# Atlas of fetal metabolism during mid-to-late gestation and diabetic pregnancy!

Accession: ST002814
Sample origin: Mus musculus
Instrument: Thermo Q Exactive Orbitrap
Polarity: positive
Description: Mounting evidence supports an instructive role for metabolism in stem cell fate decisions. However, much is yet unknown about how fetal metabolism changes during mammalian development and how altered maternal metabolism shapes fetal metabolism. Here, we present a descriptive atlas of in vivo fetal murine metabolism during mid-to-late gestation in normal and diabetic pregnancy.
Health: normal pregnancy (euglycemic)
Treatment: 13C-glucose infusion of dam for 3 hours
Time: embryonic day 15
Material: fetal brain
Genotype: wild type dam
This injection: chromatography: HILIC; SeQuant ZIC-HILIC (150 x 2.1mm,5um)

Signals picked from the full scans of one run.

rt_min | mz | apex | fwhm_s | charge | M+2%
21.10 | 269.0039 | 1.5e4 | 275 | - | -
21.10 | 337.9397 | 9.0e3 | 269 | - | -
21.10 | 189.1787 | 7.2e3 | 100 | - | -
21.10 | 212.0688 | 7.2e3 | 66 | - | -
21.10 | 191.0272 | 5.2e3 | 184 | - | -
21.10 | 277.9717 | 4.8e3 | 103 | - | -
21.10 | 185.1535 | 3.6e3 | 59 | - | -
21.10 | 300.2012 | 3.1e3 | 24 | - | -
21.21 | 284.2941 | 3.9e3 | 38 | - | -
21.21 | 213.1321 | 3.7e3 | 28 | - | -
21.27 | 300.9225 | 1.2e4 | 276 | - | -
21.27 | 162.9979 | 4.0e3 | 110 | - | -
21.27 | 117.1388 | 3.9e3 | 65 | - | -
21.32 | 403.9368 | 1.3e4 | 262 | - | -
21.32 | 260.9969 | 1.2e4 | 265 | - | -
21.32 | 325.9597 | 1.1e4 | 244 | - | -
21.32 | 203.9932 | 1.1e4 | 247 | - | -
21.32 | 155.9900 | 7.7e3 | 283 | - | -
21.32 | 341.9371 | 6.1e3 | 251 | - | -
21.32 | 155.9816 | 6.0e3 | 205 | - | -
21.32 | 188.0916 | 4.4e3 | 149 | - | -
21.32 | 187.1075 | 4.1e3 | 34 | - | -
21.32 | 336.9520 | 3.9e3 | 14 | - | -
21.32 | 445.0539 | 3.6e3 | 17 | - | -
21.39 | 188.1755 | 6.3e4 | 107 | - | -
21.39 | 419.9142 | 8.8e3 | 247 | - | -
21.39 | 437.9240 | 8.3e3 | 264 | - | -
21.39 | 161.9985 | 3.9e3 | 24 | - | -
21.39 | 207.0727 | 3.9e3 | 69 | - | -
21.44 | 281.9699 | 7.3e3 | 255 | - | -
21.44 | 114.0551 | 6.8e3 | 331 | - | -
21.44 | 223.0501 | 5.1e3 | 283 | - | -
21.44 | 167.1469 | 3.8e3 | 34 | - | -
21.50 | 163.0292 | 1.9e4 | 325 | - | -
21.50 | 178.9685 | 1.3e4 | 269 | - | -
21.50 | 257.9668 | 6.7e3 | 258 | - | -
21.56 | 162.0451 | 1.1e4 | 265 | - | -
21.56 | 165.0703 | 7.5e3 | 307 | - | -
21.56 | 232.1646 | 5.5e3 | 76 | - | -
21.56 | 538.8382 | 5.1e3 | 244 | - | -
21.56 | 206.1022 | 4.3e3 | 96 | - | -
21.56 | 112.0759 | 4.1e3 | 86 | - | -
21.61 | 197.0166 | 8.8e4 | 293 | - | -
21.61 | 173.0167 | 3.4e4 | 269 | - | -
21.61 | 247.9825 | 2.1e4 | 265 | - | -
21.61 | 82.0143 | 6.5e3 | 283 | - | -
21.61 | 180.0863 | 6.3e3 | 276 | - | -
21.61 | 150.0759 | 5.8e3 | 328 | - | -
21.61 | 347.9806 | 5.5e3 | 160 | - | -
21.61 | 129.0910 | 5.4e3 | 177 | - | -
21.61 | 177.0545 | 4.5e3 | 128 | - | -
21.61 | 104.0427 | 3.9e3 | 38 | - | -
21.67 | 212.0122 | 6.1e4 | 79 | 1 | -
21.67 | 121.0189 | 2.5e4 | 237 | - | -
21.67 | 156.0025 | 1.3e4 | 269 | - | -
21.67 | 143.0483 | 9.3e3 | 283 | - | -
21.67 | 118.0523 | 6.2e3 | 131 | - | -
21.67 | 235.9773 | 5.4e3 | 210 | - | -
21.67 | 288.1950 | 4.6e3 | 83 | - | -
21.67 | 227.0623 | 4.3e3 | 166 | - | -
21.67 | 84.0449 | 4.2e3 | 187 | - | -
21.67 | 112.0507 | 3.8e3 | 48 | - | -
21.67 | 171.1202 | 3.8e3 | 86 | - | -
21.67 | 164.1280 | 3.8e3 | 45 | - | -
21.67 | 116.1072 | 3.6e3 | 34 | - | -
21.67 | 216.1228 | 3.6e3 | 24 | - | -
21.67 | 154.9474 | 3.5e3 | 66 | - | -
21.67 | 118.0907 | 3.3e3 | 21 | - | -
21.73 | 212.0594 | 5.1e4 | 45 | - | -
21.73 | 97.9917 | 4.6e4 | 300 | - | -
21.73 | 212.1325 | 2.0e4 | 38 | - | -
21.73 | 275.9561 | 4.4e3 | 209 | - | -
21.73 | 204.1594 | 4.4e3 | 62 | - | -
21.73 | 370.2326 | 4.3e3 | 34 | - | -
21.73 | 180.1016 | 4.3e3 | 59 | - | -
21.73 | 239.1485 | 4.0e3 | 28 | - | -
21.73 | 189.1229 | 3.8e3 | 103 | - | -
21.73 | 355.9455 | 3.8e3 | 38 | - | -
21.78 | 101.0600 | 3.7e3 | 80 | - | -
21.84 | 263.9600 | 6.2e3 | 247 | - | -
21.84 | 113.0711 | 4.4e3 | 52 | - | -
21.84 | 117.0912 | 3.4e3 | 28 | - | -
21.90 | 174.0007 | 3.0e4 | 272 | - | -
21.90 | 260.9426 | 5.5e3 | 212 | - | -
21.90 | 118.0726 | 5.3e3 | 76 | - | -
21.90 | 196.1176 | 5.1e3 | 279 | - | -
21.90 | 124.0437 | 5.1e3 | 272 | - | -
21.90 | 286.2005 | 4.0e3 | 41 | - | -
21.96 | 217.0066 | 5.9e3 | 240 | - | -
21.96 | 80.0251 | 4.8e3 | 100 | - | -
21.96 | 161.0919 | 3.7e3 | 41 | - | -
22.01 | 212.0635 | 3.8e4 | 24 | - | -
22.01 | 166.0642 | 2.3e4 | 317 | - | -
22.01 | 96.0240 | 4.9e3 | 128 | - | -
22.01 | 184.0564 | 3.5e3 | 24 | - | -
22.07 | 212.0150 | 4.6e4 | 42 | - | -
22.07 | 138.0704 | 6.6e3 | 258 | - | -
22.07 | 101.0713 | 4.0e3 | 28 | - | -
22.07 | 438.8393 | 3.8e3 | 35 | - | -
22.13 | 124.0969 | 2.5e4 | 750 | - | -
